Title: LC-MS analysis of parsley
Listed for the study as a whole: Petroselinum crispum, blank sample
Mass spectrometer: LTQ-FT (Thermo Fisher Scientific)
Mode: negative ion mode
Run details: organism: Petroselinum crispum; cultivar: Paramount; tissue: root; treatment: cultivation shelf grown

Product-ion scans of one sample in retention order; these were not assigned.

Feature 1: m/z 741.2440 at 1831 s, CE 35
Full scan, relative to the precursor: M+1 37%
strong (>30%): 411.3042 696.3967 697.4800
medium (5-30%): 279.0314 323.1979 324.2081 329.1430 565.4344 566.5844 583.1393 608.2692 705.5152 723.3845 725.7444
weak (<5%): 232.9171 315.2175 389.1344 434.2261 504.4150 591.6149 609.5214 643.6220 651.6091 722.2296

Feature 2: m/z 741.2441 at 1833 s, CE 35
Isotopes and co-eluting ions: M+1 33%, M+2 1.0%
strong (>30%): 411.3190 565.3688 696.4243 697.4951
medium (5-30%): 324.1100 329.2717 433.2523 566.1728 577.5048 594.4421 607.2169 608.2891 609.1164 634.4747 651.3027 681.3276 705.5319 710.6266 722.3661 723.3616
weak (<5%): 263.0455 323.1700 410.2756 438.1577 564.4998 578.6525 620.2744 653.4913

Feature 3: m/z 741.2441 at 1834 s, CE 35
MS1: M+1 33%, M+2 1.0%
strong (>30%): 411.4150 566.1359 696.3339 697.4214 698.5162 724.3831
medium (5-30%): 234.1663 242.9067 323.2465 329.1559 330.3270 400.2572 404.3398 407.2863 412.2794 414.3233 433.2837 491.4586 512.1110 567.0934 610.2305 644.2260 649.9088 654.5545
weak (<5%): 574.2017 609.3858 694.9944 723.3179

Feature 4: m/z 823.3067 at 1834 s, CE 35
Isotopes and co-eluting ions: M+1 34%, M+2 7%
strong (>30%): 411.2032
medium (5-30%): 793.5142
weak (<5%): 637.3973 649.2661 792.1097

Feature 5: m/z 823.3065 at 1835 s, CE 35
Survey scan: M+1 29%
strong (>30%): 411.1880
medium (5-30%): 793.4932
weak (<5%): 741.9420

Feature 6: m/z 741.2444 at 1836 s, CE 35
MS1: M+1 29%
strong (>30%): 329.8196 411.2864 412.4098 432.2835 566.1266 567.4202 595.2169 620.1882 621.4265 697.5204 698.6408
medium (5-30%): 239.0997 357.3090 378.1313 437.1986 507.5551 512.1021 540.3370 579.4346 608.3563 653.4152 654.4315 655.1428 669.2879 696.5683 720.6017 721.9815 723.2507

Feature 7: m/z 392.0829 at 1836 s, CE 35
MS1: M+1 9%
strong (>30%): 211.0709 345.3813 374.2932
medium (5-30%): 160.0251 190.8743 264.8492 272.1169 277.3214 291.1348 302.0622 303.3509 322.0813 331.9957 340.1345 348.0670 356.0602 360.1823 373.0091
weak (<5%): 276.1619 305.2197

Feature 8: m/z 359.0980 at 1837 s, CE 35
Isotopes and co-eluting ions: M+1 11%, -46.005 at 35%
strong (>30%): 313.0497
medium (5-30%): 341.2350
weak (<5%): 128.0003 146.1554 196.9986 299.0242 329.0604

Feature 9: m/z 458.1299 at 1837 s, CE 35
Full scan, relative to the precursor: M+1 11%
strong (>30%): 329.0116 411.3435 412.2921
medium (5-30%): 294.2450 390.3811 414.2174 415.1967 429.7021 441.5195
weak (<5%): 128.1480 233.0312 246.1160 278.0703 290.2850 342.1868 354.1408 370.0314 416.2278 437.9857 439.4226 440.5060

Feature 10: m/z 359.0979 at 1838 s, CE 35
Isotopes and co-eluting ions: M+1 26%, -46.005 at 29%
strong (>30%): 313.0472
medium (5-30%): 128.0242 197.1585 341.1663
weak (<5%): 315.0733

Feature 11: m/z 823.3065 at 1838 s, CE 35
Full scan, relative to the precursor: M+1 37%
strong (>30%): 411.2193 412.2014 793.4671 805.9656
medium (5-30%): 494.1664 527.9366 553.5425 592.4012 639.6989 641.3270 662.2285 691.9656 709.4315 720.4885 782.1310 788.5481 794.5313
weak (<5%): 400.1771 456.1965 539.2634 649.1802 712.1595 726.5663 736.4128 762.2589 780.2410 787.1703 805.1988

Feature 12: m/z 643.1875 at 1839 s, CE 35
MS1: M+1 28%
strong (>30%): 329.1650
medium (5-30%): 313.2411 625.4385
weak (<5%): 381.4494 467.3042 475.3401 485.7902 515.3640 559.1765 599.2818 624.2866

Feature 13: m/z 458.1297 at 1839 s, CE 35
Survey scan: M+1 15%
strong (>30%): 329.0998 411.3027 412.2816
medium (5-30%): 278.0634 306.1150 383.2648 399.9795 413.2603
weak (<5%): 127.8919 254.1444 354.1922 366.1817 369.9271 371.0927 377.6960 439.8862

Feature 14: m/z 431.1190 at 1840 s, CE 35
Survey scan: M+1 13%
strong (>30%): 277.1224 319.1917 337.0739
medium (5-30%): 138.9870 156.9604 160.8867 174.9903 217.0158 259.0708 293.1696 369.3194 371.2052 413.1798
weak (<5%): 137.1704 154.9550 164.9272 174.2256 180.9261 191.1690 201.0652 268.0223 275.1327 301.0201 341.2902 351.2883 368.4283 385.0121 411.3349

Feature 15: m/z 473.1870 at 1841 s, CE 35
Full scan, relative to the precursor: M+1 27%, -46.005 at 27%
strong (>30%): 427.2506
medium (5-30%): 429.2098
weak (<5%): 455.1748

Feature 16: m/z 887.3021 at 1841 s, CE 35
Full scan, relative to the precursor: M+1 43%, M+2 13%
strong (>30%): 475.2362
medium (5-30%): 411.3795 557.1555 800.6518 869.5038 872.2390
weak (<5%): 379.1384 566.3859 572.2146 709.5660 769.0266 827.5692

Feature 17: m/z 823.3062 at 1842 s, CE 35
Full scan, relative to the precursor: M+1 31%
strong (>30%): 412.3785 779.9766 793.3769 794.4279
medium (5-30%): 381.1014 411.3890 539.3773 562.0220 587.3227 639.6230 734.1792 744.2837 761.7536 787.2828 788.4777
weak (<5%): 564.2122 642.2218 662.0020 680.0184

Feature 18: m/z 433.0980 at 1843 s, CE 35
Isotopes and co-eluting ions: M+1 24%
strong (>30%): 301.1017 415.1496
medium (5-30%): 149.9721 167.0389 168.0139 168.9477 223.1026 239.1520 257.1274 283.1328 389.2614
weak (<5%): 125.0844 151.0815 179.0351 297.1876 299.0715 343.2705 371.1281

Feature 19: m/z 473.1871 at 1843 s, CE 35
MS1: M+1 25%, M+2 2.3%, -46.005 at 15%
strong (>30%): 427.2252
weak (<5%): 455.3065

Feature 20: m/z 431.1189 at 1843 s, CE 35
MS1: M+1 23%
strong (>30%): 217.0826 276.9885 319.2361 337.1220 413.3223
medium (5-30%): 136.9764 143.0896 157.0180 160.9638 174.9477 200.9697 275.1713 293.0514 300.9441 369.0606 386.9931 412.2328
weak (<5%): 138.9254 141.1273 199.1087 202.9936 235.2554 258.8283 268.2784 283.0265 385.2345 390.9517 395.2024

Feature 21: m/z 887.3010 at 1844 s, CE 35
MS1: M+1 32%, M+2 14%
strong (>30%): 475.2728
medium (5-30%): 369.2623 411.2303 428.3080 868.6526 869.4734 872.0422
weak (<5%): 457.4370 552.4655 573.4501 583.5322 641.0764 679.4945 757.9862 801.1758 839.4597 843.0026 849.4654 850.9415 852.5526

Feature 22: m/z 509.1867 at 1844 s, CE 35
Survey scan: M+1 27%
strong (>30%): 463.1953
medium (5-30%): 411.2126 445.0927
weak (<5%): 465.1549

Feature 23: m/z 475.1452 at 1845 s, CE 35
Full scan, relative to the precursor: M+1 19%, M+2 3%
strong (>30%): 415.2614 428.3123 429.1815 457.3050
medium (5-30%): 156.9936 173.1585 174.8932 254.0640 272.2962 299.2572 337.0589 345.2575 357.1985 369.2377 395.2591 411.3817 412.4921 430.1195 431.0637 439.3661 456.1439
weak (<5%): 161.1375 179.1284 215.0963 255.1883 384.0822 385.2815 413.3398

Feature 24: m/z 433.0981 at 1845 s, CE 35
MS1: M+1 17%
strong (>30%): 301.0997 415.1662
medium (5-30%): 149.9542 167.0085 168.0114 168.9296 179.0522 239.0529 257.1154 283.0903 389.1533
weak (<5%): 125.0513 150.9150 204.9249 223.1528 265.0427 285.1329 299.1678 343.1105

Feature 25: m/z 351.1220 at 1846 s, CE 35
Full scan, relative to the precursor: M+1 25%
strong (>30%): 138.0659 189.1285 261.0992 277.0956 289.2592 291.1056
medium (5-30%): 231.0109 259.0596 303.2092 307.0873 321.1971 333.1199
weak (<5%): 123.0025 167.9651 182.1025 224.1861 262.9815 264.1820 271.1362 293.1073 305.1500 315.1401

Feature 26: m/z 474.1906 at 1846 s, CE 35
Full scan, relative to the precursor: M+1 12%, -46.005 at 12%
strong (>30%): 384.0627 427.2702 428.3028 430.0302 456.3150 457.1626
medium (5-30%): 171.8529 254.1102 261.9871 272.1505 306.0362 309.9026 345.2720 397.9781 411.4986 415.2055
weak (<5%): 143.1580 157.1090 179.0617 197.9501 224.0770 336.1330 357.4006 377.0236 382.2558 394.0305 438.2315 439.2535

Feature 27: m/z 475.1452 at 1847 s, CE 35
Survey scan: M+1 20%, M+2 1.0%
strong (>30%): 415.2980 428.2505 429.1307 457.2497
medium (5-30%): 157.0109 173.0389 175.0200 214.8292 254.0844 272.1301 299.2497 345.2099 369.0389 395.2115 411.2447 413.2975 427.2133 456.3817
weak (<5%): 142.9329 210.1899 337.1158 339.3324 370.1250 412.2837 416.3462 430.0523 431.1805 455.6563

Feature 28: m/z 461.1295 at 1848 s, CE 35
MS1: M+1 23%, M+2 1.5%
strong (>30%): 337.1393 355.0829
medium (5-30%): 166.9776 193.0354

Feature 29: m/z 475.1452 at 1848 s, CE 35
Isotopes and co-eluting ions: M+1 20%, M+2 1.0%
strong (>30%): 457.2483
medium (5-30%): 157.0087 173.0108 175.1039 214.9283 299.1865 306.0759 395.1975 413.3085 415.1950 416.2076 429.2770 430.2636 432.2656 439.1880 458.3069
weak (<5%): 175.9507 179.1059 255.0184 300.1768 337.2729 357.0868 369.2527 386.1152 396.2201 414.2306 431.3253

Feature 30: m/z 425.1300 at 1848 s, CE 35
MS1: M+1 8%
strong (>30%): 381.2773
medium (5-30%): 182.9701 240.9518 363.1518
weak (<5%): 248.9307 293.3146 294.8087 304.1188 351.2215 365.4498 379.0302 383.2336 391.0283 407.2600
